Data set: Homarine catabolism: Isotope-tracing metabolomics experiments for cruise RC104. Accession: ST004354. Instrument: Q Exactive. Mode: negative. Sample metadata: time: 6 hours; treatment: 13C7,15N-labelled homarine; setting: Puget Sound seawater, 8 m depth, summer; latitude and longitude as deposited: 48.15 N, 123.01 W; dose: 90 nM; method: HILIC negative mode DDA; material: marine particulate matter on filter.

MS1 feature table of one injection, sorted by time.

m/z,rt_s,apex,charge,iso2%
117.045,139,2.4e4,-,-
337.150,139,2.1e4,-,-
187.097,139,1.9e4,-,-
61.115,141,6.9e4,-,-
212.131,141,3.8e4,-,-
111.044,141,2.7e4,-,-
163.039,141,2.7e4,-,-
99.007,141,1.4e4,-,-
213.043,142,8.6e4,-,-
245.103,142,8.0e4,-,-
157.086,142,7.4e4,-,-
363.129,142,7.1e4,-,-
155.070,142,6.8e4,-,-
120.008,142,5.3e4,-,-
224.984,142,4.6e4,-,-
291.108,142,4.1e4,-,-
241.071,142,3.8e4,-,-
269.067,142,3.8e4,-,-
173.117,142,3.7e4,-,-
135.044,142,3.6e4,-,-
217.071,142,3.1e4,-,-
183.102,142,3.1e4,-,-
217.107,142,3.0e4,-,-
169.086,142,2.7e4,-,-
126.904,142,2.7e4,-,-
183.065,142,2.7e4,-,-
187.017,142,2.6e4,-,-
215.092,142,2.6e4,-,-
155.034,142,2.3e4,-,-
74.989,142,2.2e4,-,-
93.000,142,2.2e4,-,-
151.039,142,2.1e4,-,-
133.028,142,2.1e4,-,-
297.170,142,2.0e4,-,-
92.020,142,2.0e4,-,-
257.103,142,2.0e4,-,-
379.115,142,1.8e4,-,-
153.055,142,1.5e4,-,-
261.098,142,1.5e4,-,-
181.991,142,1.3e4,-,-
61.001,144,1.0e5,-,-
137.023,144,6.0e4,-,-
351.129,144,5.9e4,-,-
171.066,144,5.6e4,-,-
83.049,144,5.6e4,-,-
201.076,144,5.6e4,-,-
143.070,144,5.3e4,-,-
187.060,144,5.2e4,-,-
127.039,144,4.7e4,-,-
321.119,144,4.5e4,-,-
259.082,144,4.4e4,-,-
125.060,144,3.8e4,-,-
78.918,144,3.8e4,-,-
169.050,144,3.7e4,-,-
243.087,144,3.7e4,-,-
185.081,144,3.5e4,-,-
97.028,144,3.2e4,-,-
173.082,144,3.1e4,-,-
115.039,144,2.9e4,-,-
159.102,144,2.9e4,-,-
238.127,144,2.4e4,-,-
141.018,144,2.1e4,-,-
215.055,144,2.1e4,-,-
141.055,144,2.1e4,-,-
229.071,144,2.0e4,-,-
267.087,144,1.9e4,-,-
113.060,144,1.9e4,-,-
123.044,144,1.9e4,-,-
167.034,144,1.8e4,-,-
167.032,144,1.8e4,-,-
271.082,144,1.7e4,-,-
297.028,144,1.7e4,-,-
253.071,144,1.7e4,-,-
137.060,144,1.5e4,-,-
165.055,144,1.5e4,-,-
195.066,144,1.4e4,-,-
403.161,144,1.3e4,-,-
197.045,144,1.3e4,-,-
285.097,144,1.2e4,-,-
265.129,145,7.7e4,-,-
203.055,145,5.5e4,-,-
211.279,145,3.8e4,-,-
177.018,145,2.1e4,-,-
113.003,145,2.1e4,-,-
169.013,145,2.0e4,-,-
227.056,145,1.9e4,-,-
127.075,145,1.7e4,-,-
61.004,145,1.4e4,-,-
160.953,145,1.4e4,-,-
93.018,145,1.4e4,-,-
209.045,146,6.2e4,-,-
161.082,146,1.8e4,-,-
94.992,146,1.6e4,-,-
152.034,146,1.4e4,-,-
134.893,146,1.3e4,-,-
90.970,148,5.9e4,-,-
73.028,148,3.4e4,-,-
143.914,148,2.8e4,-,-
211.912,148,1.6e4,-,-
140.964,149,4.4e4,-,-
